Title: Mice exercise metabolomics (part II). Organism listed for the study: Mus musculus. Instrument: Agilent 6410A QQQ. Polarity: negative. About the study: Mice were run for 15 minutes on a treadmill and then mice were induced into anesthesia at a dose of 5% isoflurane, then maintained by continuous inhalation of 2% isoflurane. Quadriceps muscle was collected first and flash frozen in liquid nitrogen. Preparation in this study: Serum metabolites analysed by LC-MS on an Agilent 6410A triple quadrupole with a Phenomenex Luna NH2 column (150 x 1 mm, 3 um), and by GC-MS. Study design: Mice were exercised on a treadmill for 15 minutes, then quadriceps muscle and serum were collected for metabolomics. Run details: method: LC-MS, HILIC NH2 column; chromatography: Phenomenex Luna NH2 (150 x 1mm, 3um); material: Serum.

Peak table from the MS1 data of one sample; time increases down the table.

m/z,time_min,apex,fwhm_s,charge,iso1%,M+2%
433.273,3.91,1.6e3,5,-,-,-
198.963,3.91,1.5e3,53,-,-,-
447.250,3.92,1.5e3,18,1,48,-
243.133,3.92,1.2e3,6,-,-,-
523.280,3.94,1.3e3,7,-,-,-
387.203,3.94,1.3e3,18,-,-,-
286.112,3.94,1.2e3,12,-,-,-
347.180,3.96,1.5e3,13,-,-,-
333.164,3.97,2.3e3,9,-,-,-
307.202,3.97,1.7e3,5,-,-,-
311.173,3.97,1.4e3,20,-,-,-
465.255,3.97,1.2e3,13,-,-,-
223.039,3.99,1.9e3,15,-,-,-
331.157,3.99,1.5e3,18,-,-,-
403.217,3.99,1.3e3,6,-,-,-
173.086,4.02,2.4e3,106,-,-,-
237.090,4.02,1.6e3,25,-,-,-
377.202,4.02,1.3e3,12,-,-,-
447.255,4.04,1.6e3,20,-,-,-
435.234,4.06,1.7e3,12,-,-,-
192.077,4.07,2.1e3,21,-,-,-
391.206,4.07,1.8e3,36,-,-,-
373.193,4.07,1.7e3,14,-,-,-
155.077,4.09,2.3e3,47,-,-,-
414.882,4.09,1.6e3,98,-,-,-
315.150,4.09,1.4e3,11,-,-,-
345.168,4.11,1.6e3,22,-,-,-
509.274,4.11,1.2e3,38,-,-,-
261.137,4.12,1.4e3,69,-,-,-
389.202,4.14,1.7e3,23,-,-,-
407.209,4.14,1.6e3,24,-,-,-
403.209,4.14,1.6e3,34,-,-,-
133.007,4.16,2.2e3,118,-,-,-
223.035,4.16,1.6e3,7,-,-,-
397.873,4.16,1.6e3,61,-,-,-
419.220,4.16,1.5e3,19,-,-,-
110.984,4.16,1.3e3,48,-,-,-
213.189,4.16,1.3e3,16,-,-,-
233.930,4.16,1.3e3,13,-,-,-
475.277,4.16,1.2e3,6,-,-,-
334.156,4.16,1.2e3,33,-,-,-
310.911,4.17,2.1e3,92,-,-,-
433.269,4.17,1.6e3,11,-,-,-
331.164,4.17,1.3e3,7,-,-,-
270.927,4.19,2.3e3,6,-,-,-
431.235,4.19,1.7e3,49,-,-,-
210.979,4.19,1.6e3,76,-,-,-
259.124,4.19,1.5e3,71,-,-,-
339.194,4.19,1.4e3,18,-,-,-
477.261,4.19,1.4e3,25,-,-,-
289.133,4.19,1.3e3,9,-,-,-
505.277,4.19,1.3e3,42,-,-,-
299.155,4.19,1.2e3,6,-,-,-
461.268,4.21,1.3e3,13,-,-,-
375.191,4.22,1.6e3,33,-,-,-
352.866,4.22,1.4e3,140,-,-,-
391.211,4.24,1.8e3,12,-,-,-
272.896,4.24,1.8e3,19,-,-,-
230.998,4.24,1.5e3,80,-,-,-
451.240,4.24,1.4e3,24,-,-,-
331.001,4.24,1.3e3,6,-,-,-
136.995,4.24,1.2e3,11,-,-,-
432.272,4.26,1.3e3,9,-,-,-
435.243,4.26,1.3e3,4,-,-,-
475.283,4.26,1.3e3,5,-,-,-
259.128,4.27,1.7e3,11,-,-,-
215.100,4.27,1.3e3,18,-,-,-
223.040,4.29,1.5e3,9,-,-,-
507.284,4.29,1.2e3,22,-,-,-
331.155,4.31,1.6e3,8,-,-,-
357.193,4.31,1.5e3,22,-,-,-
138.944,4.31,1.2e3,47,-,-,-
288.957,4.32,2.1e3,62,-,-,-
351.227,4.32,2.0e3,11,-,-,-
277.136,4.32,1.6e3,33,-,-,-
465.264,4.32,1.3e3,9,-,-,-
607.377,4.32,1.3e3,69,-,-,-
417.222,4.34,1.7e3,20,-,-,-
449.252,4.34,1.3e3,6,-,-,-
217.111,4.36,1.3e3,16,-,-,-
176.989,4.36,1.2e3,26,-,-,-
345.166,4.37,1.7e3,8,-,-,-
433.259,4.37,1.5e3,19,-,-,-
274.890,4.37,1.4e3,55,-,-,-
477.252,4.39,1.5e3,5,-,-,-
225.090,4.41,1.9e3,7,-,-,-
311.175,4.41,1.8e3,75,-,-,-
377.203,4.41,1.5e3,10,-,-,-
317.162,4.41,1.4e3,7,-,-,-
273.140,4.41,1.4e3,11,-,-,-
234.931,4.41,1.3e3,65,-,-,-
315.160,4.42,1.4e3,13,-,-,-
395.877,4.42,1.3e3,57,-,-,-
310.913,4.46,2.0e3,7,-,-,-
224.930,4.46,1.8e3,6,-,-,-
237.093,4.46,1.6e3,11,-,-,-
419.211,4.46,1.4e3,6,-,-,-
435.244,4.47,1.4e3,7,-,-,-
338.905,4.49,1.9e3,177,-,-,-
270.935,4.49,1.7e3,7,-,-,-
339.198,4.49,1.7e3,19,-,-,-
359.186,4.49,1.6e3,39,-,-,-
387.208,4.49,1.6e3,19,-,-,-
463.244,4.49,1.5e3,25,-,-,-
185.162,4.49,1.5e3,94,-,-,-
241.118,4.51,2.1e3,31,-,-,-
286.921,4.51,1.9e3,59,-,-,-
375.198,4.51,1.7e3,14,-,-,-
419.224,4.51,1.5e3,6,-,-,-
330.997,4.51,1.3e3,45,-,-,-
176.933,4.51,1.3e3,16,-,-,-
176.990,4.51,1.2e3,95,-,-,-
275.118,4.52,2.5e3,48,-,-,-
391.208,4.52,2.5e3,52,1,27,-
409.214,4.52,1.5e3,43,-,-,-
145.057,4.52,1.2e3,41,-,-,-
210.937,4.54,2.2e3,51,-,-,-
333.169,4.54,1.8e3,7,-,-,-
317.167,4.54,1.7e3,21,-,-,-
279.165,4.54,1.6e3,44,-,-,-
489.280,4.54,1.5e3,41,-,-,-
326.040,4.56,2.0e3,108,-,-,-
286.111,4.56,1.6e3,16,-,-,-
272.894,4.57,1.8e3,30,-,-,-
359.181,4.57,1.7e3,8,-,-,-
505.272,4.57,1.4e3,12,-,-,-
223.038,4.59,1.3e3,10,-,-,-
201.084,4.59,1.2e3,29,-,-,-
337.209,4.61,1.7e3,46,-,-,-
449.251,4.62,1.7e3,18,-,-,-
137.032,4.62,1.5e3,35,-,-,-
405.216,4.62,1.5e3,55,-,-,-
493.254,4.62,1.3e3,12,-,-,-
136.995,4.62,1.3e3,18,-,-,-
467.255,4.62,1.2e3,7,-,-,-
333.164,4.64,2.2e3,17,-,-,-
403.209,4.64,1.8e3,19,-,-,-
237.088,4.64,1.8e3,10,-,-,-
475.289,4.64,1.3e3,14,-,-,-
315.155,4.64,1.3e3,5,-,-,-
463.257,4.64,1.2e3,9,-,-,-
270.941,4.66,1.5e3,13,-,-,-
461.269,4.66,1.3e3,17,-,-,-
329.167,4.67,1.6e3,6,-,-,-
251.131,4.67,1.6e3,7,-,-,-
198.964,4.67,1.2e3,18,-,-,-
503.268,4.67,1.2e3,28,-,-,-
345.167,4.69,1.8e3,11,-,-,-
357.196,4.69,1.6e3,13,-,-,-
266.159,4.69,1.4e3,64,-,-,-
185.093,4.71,2.1e3,56,-,-,-
210.940,4.71,1.9e3,7,-,-,-
312.995,4.71,1.5e3,51,-,-,-
233.933,4.71,1.4e3,78,-,-,-
481.251,4.71,1.4e3,20,-,-,-
507.286,4.71,1.3e3,9,-,-,-
329.170,4.72,1.5e3,5,-,-,-
331.004,4.72,1.3e3,14,-,-,-
493.265,4.74,1.3e3,24,-,-,-
215.099,4.76,1.9e3,19,-,-,-
375.192,4.76,1.9e3,35,-,-,-
277.139,4.76,1.7e3,15,-,-,-
286.108,4.76,1.6e3,45,-,-,-
334.156,4.76,1.6e3,21,-,-,-
349.193,4.76,1.4e3,10,-,-,-
259.124,4.77,1.6e3,9,-,-,-
299.162,4.77,1.6e3,7,-,-,-
143.078,4.77,1.6e3,42,-,-,-
489.284,4.77,1.5e3,17,-,-,-
217.111,4.77,1.5e3,34,-,-,-
445.248,4.77,1.3e3,8,-,-,-
607.380,4.77,1.2e3,18,-,-,-
433.254,4.79,1.6e3,13,-,-,-
377.203,4.79,1.4e3,20,-,-,-
477.256,4.79,1.4e3,13,-,-,-
311.170,4.79,1.3e3,9,-,-,-
421.225,4.81,2.2e3,46,-,-,-
343.186,4.81,1.3e3,9,-,-,-
171.110,4.82,2.1e3,31,-,-,-
357.191,4.82,1.5e3,29,-,-,-
419.221,4.82,1.5e3,18,-,-,-
491.276,4.82,1.4e3,22,-,-,-
297.046,4.82,1.3e3,9,-,-,-
187.106,4.84,2.0e3,101,-,-,-
211.073,4.84,1.9e3,90,-,-,-
127.048,4.84,1.6e3,35,-,-,-
387.202,4.84,1.4e3,16,-,-,-
358.887,4.86,1.2e3,4,-,-,-
141.023,4.87,1.9e3,10,-,-,-
289.134,4.87,1.7e3,40,-,-,-
435.236,4.87,1.7e3,55,-,-,-
210.937,4.87,1.7e3,23,-,-,-
489.275,4.87,1.3e3,9,-,-,-
331.163,4.89,1.6e3,8,-,-,-
131.001,4.89,1.5e3,61,-,-,-
607.365,4.89,1.3e3,6,-,-,-
363.193,4.89,1.3e3,25,-,-,-
279.169,4.91,1.8e3,34,-,-,-
297.154,4.91,1.6e3,15,-,-,-
210.981,4.91,1.3e3,12,-,-,-
371.186,4.91,1.3e3,12,-,-,-
397.874,4.91,1.2e3,36,-,-,-
351.224,4.92,2.2e3,83,-,-,-
453.244,4.92,1.3e3,10,-,-,-
477.264,4.92,1.2e3,16,-,-,-
198.962,4.92,1.2e3,11,-,-,-
307.199,4.94,2.3e3,11,-,-,-
317.165,4.94,1.9e3,10,-,-,-
151.047,4.96,1.2e3,14,-,-,-
185.091,4.97,2.0e3,8,-,-,-
475.277,4.97,1.4e3,6,-,-,-
330.998,4.97,1.4e3,91,-,-,-
461.257,4.97,1.3e3,9,-,-,-
359.182,4.99,1.6e3,31,-,-,-
377.202,4.99,1.3e3,9,-,-,-
415.227,4.99,1.3e3,16,-,-,-
291.131,4.99,1.3e3,20,-,-,-
225.086,5.01,1.9e3,6,-,-,-
449.259,5.01,1.6e3,9,-,-,-
205.061,5.01,1.2e3,22,-,-,-
272.892,5.02,1.6e3,33,-,-,-
334.155,5.02,1.5e3,24,-,-,-
349.191,5.02,1.2e3,13,-,-,-
259.127,5.04,2.0e3,27,-,-,-
521.277,5.04,1.4e3,19,-,-,-
509.272,5.04,1.3e3,8,-,-,-
251.134,5.06,2.0e3,6,-,-,-
377.197,5.06,1.7e3,9,-,-,-
215.100,5.06,1.6e3,27,-,-,-
197.006,5.07,2.2e3,42,-,-,-
375.186,5.07,1.9e3,5,-,-,-
489.276,5.07,1.4e3,8,-,-,-
223.040,5.07,1.4e3,11,-,-,-
373.197,5.09,2.0e3,69,-,-,-
143.078,5.09,1.6e3,49,-,-,-
416.272,5.09,1.4e3,86,-,-,-
481.245,5.09,1.3e3,8,-,-,-
192.078,5.11,2.1e3,71,-,-,-
419.216,5.11,1.9e3,40,-,-,-
387.208,5.11,1.7e3,30,-,-,-
417.223,5.11,1.6e3,7,-,-,-
401.207,5.11,1.3e3,10,-,-,-
173.086,5.12,2.1e3,11,-,-,-
373.190,5.12,1.9e3,8,-,-,-
539.287,5.12,1.4e3,28,-,-,-
432.264,5.12,1.3e3,22,-,-,-
325.189,5.14,2.3e3,54,-,-,-
447.250,5.14,1.8e3,9,-,-,-
318.159,5.14,1.8e3,64,-,-,-
491.281,5.14,1.4e3,29,-,-,-
131.000,5.14,1.3e3,35,-,-,-
198.966,5.14,1.2e3,26,-,-,-
503.268,5.14,1.2e3,6,-,-,-
461.265,5.16,1.6e3,10,-,-,-
137.033,5.16,1.3e3,20,-,-,-
270.946,5.16,1.2e3,8,-,-,-
136.992,5.16,1.2e3,6,-,-,-
331.166,5.17,1.7e3,9,-,-,-
477.256,5.19,1.4e3,17,-,-,-
337.212,5.21,1.6e3,5,-,-,-
213.186,5.21,1.5e3,15,-,-,-
433.243,5.21,1.5e3,9,-,-,-
127.049,5.21,1.5e3,19,-,-,-
339.199,5.22,1.8e3,16,-,-,-
329.162,5.22,1.7e3,9,-,-,-
616.070,5.22,1.3e3,196,-,-,-
432.269,5.22,1.3e3,16,-,-,-
509.269,5.22,1.2e3,7,-,-,-
421.221,5.24,2.0e3,23,-,-,-
409.214,5.24,1.6e3,11,-,-,-
479.269,5.24,1.3e3,18,-,-,-
391.206,5.26,2.3e3,31,-,-,-
345.169,5.26,1.9e3,15,-,-,-
337.206,5.26,1.8e3,7,-,-,-
168.972,5.26,1.6e3,19,-,-,-
277.138,5.26,1.5e3,33,-,-,-
201.087,5.26,1.3e3,13,-,-,-
493.260,5.27,1.8e3,12,-,-,-
445.233,5.27,1.3e3,10,-,-,-
521.283,5.29,1.3e3,8,-,-,-
136.995,5.29,1.3e3,36,-,-,-
509.275,5.31,1.3e3,9,-,-,-
525.277,5.31,1.2e3,22,-,-,-
127.046,5.32,1.6e3,8,-,-,-
273.128,5.32,1.4e3,7,-,-,-
481.246,5.32,1.4e3,14,-,-,-
467.247,5.32,1.3e3,27,-,-,-
507.279,5.32,1.3e3,25,-,-,-
279.238,5.32,1.3e3,31,-,-,-
333.167,5.34,2.4e3,53,-,-,-
211.071,5.34,1.6e3,10,-,-,-
270.949,5.34,1.3e3,24,-,-,-
535.289,5.34,1.3e3,25,-,-,-
326.039,5.36,2.2e3,150,-,-,-
357.002,5.36,2.0e3,110,-,-,-
405.219,5.36,1.7e3,17,-,-,-
234.011,5.36,1.3e3,24,-,-,-
495.260,5.36,1.2e3,13,-,-,-
539.292,5.36,1.2e3,7,-,-,-
317.034,5.36,1.2e3,14,-,-,-
417.221,5.37,1.7e3,14,-,-,-
217.110,5.37,1.4e3,50,-,-,-
317.163,5.39,1.9e3,19,-,-,-
359.184,5.39,1.7e3,28,-,-,-
461.259,5.39,1.7e3,21,-,-,-
225.090,5.39,1.5e3,8,-,-,-
137.031,5.39,1.3e3,14,-,-,-
201.098,5.39,1.2e3,9,-,-,-
363.195,5.41,1.3e3,18,-,-,-
251.131,5.42,1.9e3,6,-,-,-
230.995,5.42,1.3e3,43,-,-,-
261.138,5.44,2.0e3,33,-,-,-
387.207,5.44,1.6e3,12,-,-,-
263.116,5.44,1.3e3,15,-,-,-
330.995,5.44,1.3e3,16,-,-,-
381.226,5.44,1.3e3,19,-,-,-
493.260,5.46,1.6e3,24,-,-,-
451.238,5.46,1.6e3,88,-,-,-
334.159,5.46,1.4e3,12,-,-,-
491.274,5.46,1.2e3,17,-,-,-
205.062,5.47,1.2e3,24,-,-,-
347.180,5.49,2.3e3,102,-,-,-
310.910,5.49,1.6e3,27,-,-,-
151.048,5.49,1.2e3,31,-,-,-
449.247,5.51,1.9e3,18,-,-,-
339.191,5.51,1.7e3,8,-,-,-
210.936,5.51,1.5e3,20,-,-,-
475.269,5.51,1.3e3,7,-,-,-
367.364,5.51,1.2e3,88,-,-,-
353.181,5.51,1.2e3,14,-,-,-
473.282,5.52,2.4e3,6,-,-,-
141.022,5.52,1.8e3,39,-,-,-
420.023,5.52,1.7e3,91,-,-,-
505.267,5.52,1.4e3,7,-,-,-
415.227,5.52,1.4e3,36,-,-,-
176.935,5.52,1.4e3,31,-,-,-
294.187,5.52,1.2e3,22,-,-,-
279.166,5.56,1.8e3,59,-,-,-
461.253,5.56,1.5e3,8,-,-,-
273.134,5.57,1.8e3,14,-,-,-
489.281,5.57,1.6e3,14,-,-,-
266.159,5.57,1.4e3,93,-,-,-
197.004,5.59,1.9e3,51,-,-,-
286.110,5.59,1.7e3,37,-,-,-
417.213,5.59,1.5e3,7,-,-,-
401.215,5.59,1.4e3,12,-,-,-
539.284,5.59,1.3e3,18,-,-,-
288.956,5.59,1.2e3,21,-,-,-
275.119,5.61,2.5e3,11,-,-,-
337.212,5.61,1.6e3,17,-,-,-
467.253,5.61,1.4e3,17,-,-,-
487.254,5.61,1.3e3,13,-,-,-
381.221,5.61,1.2e3,10,-,-,-
187.105,5.62,2.3e3,61,-,-,-
405.216,5.62,2.0e3,25,-,-,-
329.165,5.62,1.7e3,36,-,-,-
286.919,5.62,1.5e3,81,-,-,-
225.118,5.62,1.5e3,19,-,-,-
205.062,5.62,1.4e3,31,-,-,-
481.248,5.64,1.4e3,16,-,-,-
343.183,5.64,1.3e3,15,-,-,-
409.213,5.66,1.9e3,44,-,-,-
311.173,5.66,1.8e3,17,-,-,-
192.077,5.66,1.7e3,19,-,-,-
137.032,5.66,1.5e3,25,-,-,-
363.193,5.66,1.3e3,15,-,-,-
253.227,5.67,2.5e3,12,-,-,-
295.175,5.67,1.5e3,6,-,-,-
483.266,5.67,1.2e3,7,-,-,-
165.032,5.69,2.4e3,15,-,-,-
325.187,5.69,2.2e3,12,-,-,-
461.258,5.69,1.5e3,16,-,-,-
168.973,5.69,1.4e3,12,-,-,-
445.237,5.69,1.4e3,33,-,-,-
521.275,5.69,1.4e3,25,-,-,-
334.157,5.69,1.3e3,19,-,-,-
349.192,5.69,1.3e3,34,-,-,-
215.098,5.71,1.7e3,12,-,-,-
315.154,5.71,1.6e3,12,-,-,-
310.910,5.71,1.5e3,60,-,-,-
279.238,5.71,1.4e3,7,-,-,-
393.212,5.71,1.3e3,12,-,-,-
210.936,5.72,2.0e3,80,-,-,-
495.265,5.72,1.3e3,15,-,-,-
202.063,5.72,1.3e3,65,-,-,-
549.306,5.72,1.2e3,7,-,-,-
509.269,5.74,1.4e3,22,-,-,-
423.222,5.74,1.2e3,14,-,-,-
315.160,5.76,1.4e3,9,-,-,-
521.281,5.77,1.3e3,6,-,-,-
275.118,5.79,2.4e3,6,-,-,-
289.133,5.79,1.8e3,50,-,-,-
479.266,5.79,1.3e3,11,-,-,-
261.140,5.79,1.3e3,8,-,-,-
495.260,5.79,1.2e3,11,-,-,-
395.228,5.79,1.2e3,16,-,-,-
387.203,5.81,1.5e3,24,-,-,-
301.155,5.82,1.2e3,17,-,-,-
97.073,5.82,1.2e3,127,-,-,-
419.217,5.84,1.5e3,6,-,-,-
